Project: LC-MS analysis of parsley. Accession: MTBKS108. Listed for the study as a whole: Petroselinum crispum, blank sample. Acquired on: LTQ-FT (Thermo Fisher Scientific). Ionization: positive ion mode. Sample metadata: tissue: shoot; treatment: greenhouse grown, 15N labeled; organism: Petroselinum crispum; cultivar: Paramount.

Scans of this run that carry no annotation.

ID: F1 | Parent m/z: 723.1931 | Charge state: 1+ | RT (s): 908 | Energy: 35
m/z	Abundance
298.692	0.10
309.371	0.90
323.296	0.30
363.448	0.44
381.249	0.34
501.355	0.21
527.002	0.21
531.024	1.00
534.007	0.43
542.815	0.44
549.339	0.37
589.419	0.09
604.209	0.28
625.109	0.27
663.191	0.16

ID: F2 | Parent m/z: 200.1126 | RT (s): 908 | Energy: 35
m/z	Abundance
66.969	0.03
68.964	0.03
82.032	0.03
87.877	0.04
100.944	0.03
102.017	0.04
117.016	0.04
122.110	0.04
136.860	0.03
137.991	0.05
154.907	0.05
156.197	0.05
157.192	0.03
168.082	0.04
172.082	0.12
181.890	1.00
183.006	0.39
191.089	0.08

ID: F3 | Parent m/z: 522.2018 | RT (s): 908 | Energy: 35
m/z	Abundance
249.062	0.08
306.755	0.06
309.332	0.07
310.052	0.10
312.915	0.24
314.059	0.05
324.679	0.44
327.177	0.09
336.794	0.10
343.313	0.12
351.109	0.05
405.870	0.04
423.951	0.20
486.437	0.10
487.111	0.07
503.317	0.37
504.562	1.00
505.398	0.16

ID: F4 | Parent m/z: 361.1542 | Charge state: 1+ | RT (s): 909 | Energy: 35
m/z	Abundance
198.762	0.21
227.179	0.07
231.223	0.07
253.181	0.07
254.790	0.06
260.119	0.14
271.093	0.28
293.293	0.05
299.071	0.07
301.216	0.21
302.964	0.06
308.019	0.05
317.241	0.08
319.994	0.10
324.722	0.20
331.299	0.05
343.232	1.00
344.014	0.15

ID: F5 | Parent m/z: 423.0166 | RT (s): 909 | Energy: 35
m/z	Abundance
231.046	0.04
260.980	0.09
275.115	0.03
291.204	0.04
298.732	0.03
303.247	0.03
316.993	0.08
332.886	0.03
335.070	0.04
358.930	0.04
361.038	0.06
362.928	0.05
367.319	0.03
377.065	0.03
379.209	0.16
387.182	0.08
391.083	0.05
404.848	1.00

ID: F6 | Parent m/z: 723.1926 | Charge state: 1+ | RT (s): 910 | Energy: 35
m/z	Abundance
303.379	0.23
312.122	0.47
441.098	0.41
530.848	1.00
531.553	0.79
589.237	0.86
625.322	0.69
663.385	0.44
705.160	0.20

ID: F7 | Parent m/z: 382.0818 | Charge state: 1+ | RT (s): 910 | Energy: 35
m/z	Abundance
180.115	0.05
200.965	0.12
201.979	0.18
216.891	0.03
219.067	0.22
220.141	0.10
234.135	0.04
234.945	0.02
252.150	0.14
253.071	0.04
276.021	0.07
306.129	0.05
320.024	0.27
321.943	0.02
338.019	0.06
345.966	0.13
354.394	0.05
364.044	1.00

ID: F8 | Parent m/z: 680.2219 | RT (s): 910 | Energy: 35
m/z	Abundance
254.952	0.17
280.966	0.41
298.954	0.27
305.052	0.14
307.015	0.25
313.142	0.25
322.890	0.21
340.762	0.11
364.690	1.00
453.015	0.11
454.379	0.12
472.166	0.23
488.075	0.20
496.160	0.23
531.001	0.15
643.951	0.21
644.641	0.14
662.429	0.95

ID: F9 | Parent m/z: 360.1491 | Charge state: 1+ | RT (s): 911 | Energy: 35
m/z	Abundance
143.073	0.06
214.222	0.04
231.183	0.08
238.821	0.10
242.971	0.05
271.104	0.07
273.221	0.08
277.173	0.03
282.966	0.03
285.133	0.04
306.852	0.04
313.222	0.03
317.110	0.10
324.659	0.30
325.839	0.52
330.959	0.05
343.073	1.00
344.008	0.16

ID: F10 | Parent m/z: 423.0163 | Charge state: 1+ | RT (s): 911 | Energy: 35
m/z	Abundance
230.957	0.04
243.289	0.02
257.072	0.03
261.084	0.13
315.136	0.03
317.034	0.07
319.140	0.04
321.225	0.02
323.092	0.02
337.333	0.05
359.050	0.03
361.025	0.04
363.057	0.07
377.008	0.02
379.093	0.24
387.088	0.12
390.838	0.02
404.972	1.00

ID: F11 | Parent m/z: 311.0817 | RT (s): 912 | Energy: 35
m/z	Abundance
144.987	0.03
162.931	0.24
180.927	1.00
235.120	0.15
275.062	0.02
293.000	0.10

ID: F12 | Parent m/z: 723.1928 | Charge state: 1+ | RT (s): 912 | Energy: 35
m/z	Abundance
273.042	0.30
296.175	0.44
321.207	0.60
353.692	0.50
355.406	0.32
364.778	0.34
409.183	0.49
500.912	0.17
530.042	1.00
543.350	0.32
625.140	0.35
656.091	0.95
695.159	0.27
705.391	0.42

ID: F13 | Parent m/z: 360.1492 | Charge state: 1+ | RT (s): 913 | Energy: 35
m/z	Abundance
162.946	0.42
170.999	0.22
181.007	0.19
199.175	0.34
215.175	0.22
231.153	0.55
271.257	0.16
273.083	0.23
277.812	0.35
279.178	0.20
281.146	0.13
284.852	0.19
287.261	0.14
297.054	0.21
305.197	0.16
317.026	0.52
325.341	1.00
326.156	0.40

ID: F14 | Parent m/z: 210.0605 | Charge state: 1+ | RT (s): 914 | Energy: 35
m/z	Abundance
104.925	0.10
120.893	0.04
122.867	0.03
138.902	0.04
146.935	0.03
192.977	1.00
193.937	0.07

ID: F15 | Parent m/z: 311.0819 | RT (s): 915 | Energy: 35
m/z	Abundance
144.993	0.03
162.920	0.27
180.934	1.00
235.026	0.16
293.146	0.10

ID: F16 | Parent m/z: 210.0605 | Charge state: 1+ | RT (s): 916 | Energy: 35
m/z	Abundance
104.923	0.11
120.946	0.03
122.958	0.03
138.880	0.04
146.986	0.03
192.986	1.00
193.935	0.07

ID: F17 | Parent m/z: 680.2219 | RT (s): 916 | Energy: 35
m/z	Abundance
244.949	0.11
254.886	0.15
281.096	0.16
298.908	0.39
307.110	0.58
309.254	0.25
323.001	0.14
364.765	1.00
376.924	0.13
470.502	0.38
472.204	0.30
472.950	0.41
494.682	0.15
496.982	0.16
537.353	0.18
644.860	0.13
661.978	0.65
662.777	0.88

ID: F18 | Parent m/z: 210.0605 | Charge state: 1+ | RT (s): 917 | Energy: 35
m/z	Abundance
104.972	0.09
120.943	0.04
122.964	0.03
138.889	0.04
147.027	0.03
192.976	1.00
193.870	0.08

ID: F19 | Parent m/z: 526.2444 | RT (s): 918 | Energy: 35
m/z	Abundance
185.118	0.20
296.256	0.07
330.906	0.11
332.996	0.15
334.069	0.41
350.107	0.09
354.719	0.32
364.350	0.12
365.257	0.77
374.866	0.15
410.184	0.30
427.954	1.00
442.382	0.39
481.214	0.17
508.168	0.32
509.118	0.32

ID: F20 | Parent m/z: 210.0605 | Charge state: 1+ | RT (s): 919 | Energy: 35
m/z	Abundance
174.861	0.06
192.864	1.00

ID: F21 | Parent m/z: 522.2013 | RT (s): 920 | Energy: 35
m/z	Abundance
252.762	0.09
283.355	0.23
309.185	0.06
313.225	0.06
324.955	0.63
342.143	0.09
342.955	0.10
352.366	0.09
372.369	0.11
374.446	0.14
378.005	0.09
421.281	0.08
423.364	0.14
424.105	0.53
435.891	0.08
486.492	0.45
504.563	1.00
505.426	0.17

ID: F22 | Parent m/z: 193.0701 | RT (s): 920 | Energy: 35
m/z	Abundance
87.017	0.03
116.953	0.03
121.031	0.03
128.888	0.07
138.910	0.05
146.850	0.85
151.027	0.03
156.917	0.44
162.927	0.03
164.840	0.11
174.928	1.00

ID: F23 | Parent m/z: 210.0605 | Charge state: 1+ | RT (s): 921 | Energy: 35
m/z	Abundance
174.989	0.06
192.864	1.00

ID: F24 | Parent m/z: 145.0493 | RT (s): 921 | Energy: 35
m/z	Abundance
98.936	0.23
126.918	1.00

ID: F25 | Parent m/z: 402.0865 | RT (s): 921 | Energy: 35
m/z	Abundance
116.986	0.15
149.087	0.12
174.837	0.12
177.169	0.18
186.996	0.37
203.184	0.17
205.068	1.00
211.209	0.21
219.075	0.18
259.249	0.10
278.957	0.09
285.066	0.10
306.237	0.16
327.892	0.47
356.117	0.59
359.339	0.12
383.762	0.85
385.461	0.44

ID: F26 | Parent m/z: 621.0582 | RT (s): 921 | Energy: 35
m/z	Abundance
268.204	0.04
309.386	0.02
323.069	0.15
360.975	0.03
370.071	0.04
408.901	0.35
427.237	0.08
428.065	0.02
429.071	1.00
438.969	0.10
441.009	0.02
458.966	0.07
489.922	0.02
491.150	0.06
504.121	0.03
531.132	0.08
544.528	0.06
603.394	0.06

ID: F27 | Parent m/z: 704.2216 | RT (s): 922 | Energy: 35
m/z	Abundance
219.082	0.51
261.126	0.12
269.176	0.07
286.999	0.52
299.078	0.07
304.946	0.16
322.227	0.07
328.911	0.30
347.075	0.42
364.802	1.00
379.183	0.06
450.743	0.28
485.342	0.10
520.677	0.38
537.887	0.08
543.283	0.06
667.817	0.15
668.799	0.21

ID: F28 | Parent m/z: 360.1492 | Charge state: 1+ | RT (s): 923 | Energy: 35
m/z	Abundance
126.941	0.03
144.994	0.03
162.909	0.05
180.036	0.05
198.119	0.04
258.889	0.06
276.197	0.06
276.922	0.05
289.027	0.14
307.127	0.06
324.336	0.51
324.967	0.85
342.814	1.00

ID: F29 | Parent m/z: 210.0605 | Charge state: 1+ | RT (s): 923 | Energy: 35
m/z	Abundance
174.966	0.06
192.851	1.00

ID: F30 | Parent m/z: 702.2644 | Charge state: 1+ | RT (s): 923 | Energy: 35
m/z	Abundance
338.147	0.18
379.977	0.11
403.202	0.08
433.194	0.20
437.086	0.09
493.018	0.12
512.288	0.33
513.371	0.16
535.528	0.29
536.256	1.00
607.647	0.07
612.036	0.09
626.518	0.13
666.042	0.29
683.861	0.10

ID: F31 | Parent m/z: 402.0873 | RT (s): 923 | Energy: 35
m/z	Abundance
153.966	0.04
187.054	0.04
193.111	0.05
205.020	1.00
240.973	0.04
285.178	0.04
296.269	0.26
297.971	0.06
327.294	0.07
330.752	0.03
335.284	0.12
338.047	0.06
342.869	0.09
361.195	0.04
365.117	0.07
366.820	0.04
375.078	0.09
385.186	0.05

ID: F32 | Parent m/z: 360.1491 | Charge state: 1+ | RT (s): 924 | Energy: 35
m/z	Abundance
126.974	0.05
162.865	0.05
180.084	0.06
197.156	0.02
198.100	0.04
258.889	0.05
276.717	0.06
288.790	0.19
305.983	0.04
306.980	0.11
324.103	0.22
324.805	0.91
341.361	0.35
342.772	1.00

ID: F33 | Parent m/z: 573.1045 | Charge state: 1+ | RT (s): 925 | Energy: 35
m/z	Abundance
204.898	0.03
261.009	0.04
297.155	0.03
320.869	0.07
337.118	0.04
350.843	0.05
366.909	0.05
375.111	0.05
381.071	0.78
393.097	0.09
411.113	0.15
423.167	0.04
439.007	0.23
443.404	0.06
469.003	0.08
511.287	0.05
537.208	0.22
555.150	1.00

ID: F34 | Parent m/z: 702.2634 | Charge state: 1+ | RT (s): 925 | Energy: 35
m/z	Abundance
322.775	0.10
343.221	0.17
352.939	0.29
403.436	0.35
430.244	0.17
432.959	0.24
512.008	0.33
513.048	0.11
530.731	1.00
535.039	0.75
536.151	0.91
609.860	0.10
652.174	0.20
657.808	0.34
683.766	0.51

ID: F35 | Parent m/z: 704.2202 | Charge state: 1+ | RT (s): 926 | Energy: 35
m/z	Abundance
219.124	0.78
261.007	0.07
286.710	0.22
329.037	0.14
345.651	0.06
347.076	0.37
364.979	1.00
374.749	0.14
415.056	0.07
450.679	0.24
511.297	0.06
520.310	0.18
521.076	0.20
538.478	0.14
539.886	0.06
650.430	0.05
667.708	0.10
668.537	0.22

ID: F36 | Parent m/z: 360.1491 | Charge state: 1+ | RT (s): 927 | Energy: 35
m/z	Abundance
127.023	0.05
144.892	0.05
162.950	0.09
180.047	0.08
198.116	0.07
258.914	0.02
277.096	0.03
288.912	0.21
306.099	0.04
306.918	0.16
315.295	0.03
323.261	0.04
324.382	0.37
324.998	1.00
341.392	0.37
342.164	0.19
342.822	1.00

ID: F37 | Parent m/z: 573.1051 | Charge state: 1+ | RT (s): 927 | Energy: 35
m/z	Abundance
260.955	0.02
307.020	0.02
321.044	0.14
375.229	0.09
381.001	0.65
392.872	0.06
397.187	0.06
411.063	0.06
439.110	0.21
441.479	0.04
442.850	0.03
455.542	0.03
466.927	0.02
468.918	0.05
475.073	0.05
537.171	0.15
555.174	1.00
556.889	0.04

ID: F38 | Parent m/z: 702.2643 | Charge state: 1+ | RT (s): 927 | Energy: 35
m/z	Abundance
265.212	0.13
360.077	0.13
404.170	0.39
447.472	0.32
535.239	0.59
535.920	1.00
536.650	0.63
603.690	0.27
657.610	0.13
685.083	0.19

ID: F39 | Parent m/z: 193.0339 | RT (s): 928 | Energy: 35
m/z	Abundance
105.009	0.03
119.132	0.04
120.903	0.06
129.026	0.08
132.959	0.02
138.878	0.02
146.897	1.00
148.895	0.02
151.021	0.06
156.924	0.50
163.090	0.02
164.034	0.03
164.963	0.21
175.019	0.98

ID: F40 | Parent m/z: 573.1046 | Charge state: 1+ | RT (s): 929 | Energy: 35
m/z	Abundance
182.880	0.03
261.061	0.05
308.306	0.03
320.934	0.21
350.820	0.05
381.161	0.72
393.059	0.20
396.776	0.10
411.119	0.27
423.204	0.09
425.160	0.04
439.139	0.14
469.165	0.04
483.324	0.03
493.409	0.07
529.147	0.05
537.177	0.13
555.125	1.00

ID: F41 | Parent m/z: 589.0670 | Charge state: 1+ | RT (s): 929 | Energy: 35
m/z	Abundance
276.999	0.13
306.849	0.24
319.000	0.04
336.969	0.06
366.902	0.22
372.965	0.03
391.082	0.12
396.905	0.24
409.086	0.60
427.003	1.00
570.941	0.06

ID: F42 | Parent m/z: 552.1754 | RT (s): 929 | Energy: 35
m/z	Abundance
177.977	0.31
242.934	0.36
257.143	0.36
278.814	0.52
283.291	0.33
313.229	0.37
347.767	0.19
360.166	0.32
372.204	0.25
386.044	0.20
453.945	0.34
463.153	0.35
503.218	0.20
506.198	0.46
523.350	0.35
533.120	1.00
534.523	0.21
535.272	0.83

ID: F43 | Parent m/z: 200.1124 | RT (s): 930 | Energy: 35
m/z	Abundance
69.003	0.03
70.884	0.03
83.103	0.07
84.072	0.03
94.926	0.02
97.072	0.13
97.943	0.05
99.931	0.02
111.117	0.08
129.086	0.02
130.063	0.04
135.954	0.12
154.154	0.06
155.086	0.02
165.166	0.02
168.044	0.02
181.910	1.00
182.958	0.42

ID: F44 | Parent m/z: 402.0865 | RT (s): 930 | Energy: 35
m/z	Abundance
159.158	0.17
178.142	0.08
191.042	0.16
202.124	0.08
205.004	1.00
261.248	0.13
294.302	0.10
325.181	0.10
339.859	0.24
341.421	0.20
355.812	0.21
360.140	0.15
366.144	0.19
374.150	0.13
379.204	0.22
383.346	0.35
384.377	0.18
385.169	0.73

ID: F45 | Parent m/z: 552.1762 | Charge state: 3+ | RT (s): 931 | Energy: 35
m/z	Abundance
284.039	0.20
285.897	0.35
286.754	0.38
296.229	0.30
297.149	0.27
299.018	0.25
313.999	0.18
342.828	0.27
358.187	0.30
369.330	0.19
370.645	0.25
417.997	0.22
424.737	0.25
505.714	0.31
506.561	0.40
516.808	0.56
534.084	0.83
535.283	1.00

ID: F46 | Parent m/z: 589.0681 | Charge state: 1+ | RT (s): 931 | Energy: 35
m/z	Abundance
276.941	0.12
307.005	0.21
318.970	0.05
336.915	0.07
366.880	0.25
373.027	0.03
391.090	0.14
396.977	0.28
408.996	0.65
426.952	1.00
571.005	0.06

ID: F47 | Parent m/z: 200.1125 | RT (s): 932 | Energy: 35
m/z	Abundance
70.025	0.07
71.993	0.04
72.997	0.05
79.868	0.04
84.102	0.10
88.053	0.06
101.987	0.04
111.938	0.05
129.101	0.18
154.141	0.05
155.888	0.04
158.968	0.07
163.994	0.04
169.864	0.06
172.189	0.11
181.952	1.00
182.978	0.78
191.155	0.09

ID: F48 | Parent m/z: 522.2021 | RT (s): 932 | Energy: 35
m/z	Abundance
178.991	0.14
213.204	0.11
255.013	0.13
268.284	0.15
288.829	0.18
324.714	0.93
342.698	0.89
347.281	0.18
408.281	0.20
423.948	0.29
424.913	0.26
462.278	0.28
477.313	0.18
482.378	0.18
486.873	0.56
503.024	0.13
504.275	1.00
505.158	0.68

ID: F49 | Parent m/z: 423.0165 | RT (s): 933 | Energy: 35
m/z	Abundance
231.033	0.06
260.977	0.06
291.000	0.03
316.845	0.06
319.056	0.03
327.140	0.03
331.088	0.03
335.058	0.02
343.122	0.03
361.131	0.11
363.076	0.04
377.054	0.03
379.065	0.09
387.088	0.11
405.055	1.00

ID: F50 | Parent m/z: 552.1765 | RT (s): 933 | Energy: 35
m/z	Abundance
223.082	0.12
239.117	0.09
280.292	0.18
285.021	0.16
286.354	0.72
301.236	0.15
314.677	0.16
360.154	0.09
371.969	0.27
430.143	0.10
449.011	0.18
462.106	0.11
463.092	0.22
505.251	0.15
506.444	1.00
507.249	0.16
533.559	0.44
535.066	0.41

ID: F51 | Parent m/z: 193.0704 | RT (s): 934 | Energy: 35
m/z	Abundance
86.984	0.03
116.949	0.02
121.020	0.04
129.045	0.06
137.113	0.03
139.041	0.02
146.868	1.00
148.934	0.03
150.993	0.02
156.956	0.40
164.805	0.15
174.918	0.98

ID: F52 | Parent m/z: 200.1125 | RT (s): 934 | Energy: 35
m/z	Abundance
72.928	0.04
83.019	0.17
83.985	0.04
86.916	0.03
87.863	0.03
93.958	0.03
96.986	0.06
99.057	0.04
107.048	0.09
108.016	0.03
112.003	0.10
139.046	0.03
154.103	0.07
154.895	0.09
155.964	0.05
171.993	0.04
181.923	1.00
182.872	0.68

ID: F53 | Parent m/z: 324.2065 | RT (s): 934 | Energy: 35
m/z	Abundance
212.137	0.03
268.157	1.00

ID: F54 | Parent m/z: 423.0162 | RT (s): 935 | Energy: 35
m/z	Abundance
176.937	0.02
227.289	0.03
230.970	0.05
246.914	0.03
260.998	0.06
297.300	0.03
316.840	0.04
327.008	0.03
330.961	0.04
332.261	0.03
334.914	0.02
343.171	0.03
361.039	0.06
362.972	0.15
376.864	0.07
379.048	0.06
387.160	0.09
405.026	1.00

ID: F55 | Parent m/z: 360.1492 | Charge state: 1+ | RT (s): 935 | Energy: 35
m/z	Abundance
181.230	0.10
186.088	0.05
186.982	0.07
199.210	0.07
207.048	0.09
227.178	0.06
231.102	0.05
245.182	0.05
254.921	0.19
271.074	0.18
286.845	0.09
307.226	0.09
317.316	0.20
324.823	0.48
325.851	0.62
333.048	0.09
343.013	1.00
344.012	0.26

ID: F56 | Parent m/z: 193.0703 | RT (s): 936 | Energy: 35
m/z	Abundance
87.007	0.03
120.960	0.03
128.979	0.06
137.064	0.02
138.887	0.03
146.943	1.00
148.980	0.02
151.125	0.02
156.894	0.46
163.081	0.03
164.978	0.11
174.907	0.94

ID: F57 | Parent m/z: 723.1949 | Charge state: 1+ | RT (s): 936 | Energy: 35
m/z	Abundance
260.992	0.36
407.994	0.33
427.975	0.64
531.036	0.41
542.660	0.52
556.811	0.50
560.851	0.25
663.550	1.00

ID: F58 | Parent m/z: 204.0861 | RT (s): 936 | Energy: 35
m/z	Abundance
59.897	0.44
85.021	0.13
96.062	0.20
96.884	0.06
113.941	0.49
125.994	0.31
143.964	0.28
144.967	0.39
155.964	0.29
158.005	0.11
162.050	0.15
163.173	0.12
168.037	0.84
172.012	0.22
180.965	0.35
185.984	1.00
189.202	0.05
194.897	0.08

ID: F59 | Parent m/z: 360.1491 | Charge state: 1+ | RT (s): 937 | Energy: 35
m/z	Abundance
163.091	0.13
189.157	0.08
199.128	0.30
231.117	0.20
252.776	0.06
266.183	0.06
272.332	0.10
288.790	0.06
290.154	0.16
297.085	0.17
299.145	0.13
301.074	0.06
305.046	0.09
307.785	0.20
315.137	0.14
317.198	0.11
325.812	1.00
344.259	0.20

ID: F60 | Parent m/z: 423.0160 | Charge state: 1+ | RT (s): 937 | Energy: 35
m/z	Abundance
228.851	0.02
261.153	0.05
317.012	0.06
319.040	0.03
329.155	0.02
334.933	0.04
337.350	0.03
358.928	0.02
361.039	0.10
362.886	0.11
377.111	0.05
378.830	0.07
387.120	0.08
391.078	0.03
404.965	1.00

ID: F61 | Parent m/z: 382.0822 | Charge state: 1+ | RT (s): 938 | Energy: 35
m/z	Abundance
180.161	0.05
200.973	0.12
202.102	0.13
216.011	0.05
217.043	0.04
218.952	0.07
220.065	0.11
252.127	0.28
252.998	0.17
275.884	0.07
278.262	0.04
292.082	0.08
319.746	0.15
336.362	0.05
338.112	0.07
340.374	0.04
346.019	0.14
364.116	1.00

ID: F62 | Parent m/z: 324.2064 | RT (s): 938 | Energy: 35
m/z	Abundance
212.123	0.03
268.150	1.00

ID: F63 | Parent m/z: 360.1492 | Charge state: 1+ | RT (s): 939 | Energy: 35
m/z	Abundance
105.897	0.10
141.070	0.07
181.023	0.07
223.194	0.07
231.202	0.11
249.078	0.08
255.010	0.06
263.249	0.09
271.051	0.24
277.213	0.14
297.292	0.06
299.034	0.09
315.225	0.08
324.906	1.00
325.738	0.59
343.258	0.52
344.095	0.36
352.205	0.08

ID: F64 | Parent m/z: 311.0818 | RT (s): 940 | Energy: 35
m/z	Abundance
162.893	0.25
181.005	1.00
235.095	0.17
293.024	0.10

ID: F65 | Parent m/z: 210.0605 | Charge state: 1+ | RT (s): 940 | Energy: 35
m/z	Abundance
86.956	0.02
104.987	0.10
120.965	0.04
122.863	0.03
138.890	0.04
192.991	1.00
193.871	0.09

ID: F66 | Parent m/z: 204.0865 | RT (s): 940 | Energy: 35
m/z	Abundance
60.007	0.39
82.959	0.08
84.924	0.23
95.984	0.10
114.002	0.54
126.009	0.52
138.165	0.15
143.848	0.23
145.018	0.42
156.044	0.24
162.046	0.25
162.836	0.14
168.031	0.75
173.955	0.08
181.112	0.14
186.125	1.00
187.045	0.15
195.075	0.19

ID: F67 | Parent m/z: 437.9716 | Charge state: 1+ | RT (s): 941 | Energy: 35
m/z	Abundance
305.039	0.02
333.066	0.10
376.987	0.05
395.009	0.05
403.010	0.10
420.928	1.00

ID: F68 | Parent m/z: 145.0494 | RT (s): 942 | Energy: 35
m/z	Abundance
98.956	0.24
126.913	1.00

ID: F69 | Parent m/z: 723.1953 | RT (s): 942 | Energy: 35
m/z	Abundance
321.179	0.40
340.710	0.37
414.265	0.34
530.582	1.00
544.299	0.37
561.274	0.55
575.018	0.83
588.697	0.58
679.418	0.72

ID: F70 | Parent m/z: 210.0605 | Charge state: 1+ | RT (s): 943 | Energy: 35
m/z	Abundance
174.989	0.05
192.840	1.00

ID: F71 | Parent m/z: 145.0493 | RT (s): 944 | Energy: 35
m/z	Abundance
98.936	0.24
126.915	1.00

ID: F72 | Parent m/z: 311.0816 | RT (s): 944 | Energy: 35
m/z	Abundance
145.047	0.03
163.016	0.25
180.977	1.00
235.020	0.17
293.079	0.13

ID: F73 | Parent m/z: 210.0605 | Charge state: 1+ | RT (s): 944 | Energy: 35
m/z	Abundance
87.021	0.02
104.993	0.10
120.910	0.05
122.927	0.03
138.933	0.05
147.016	0.03
192.987	1.00
194.022	0.05

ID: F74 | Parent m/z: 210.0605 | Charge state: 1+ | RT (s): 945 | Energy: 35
m/z	Abundance
174.880	0.06
192.848	1.00
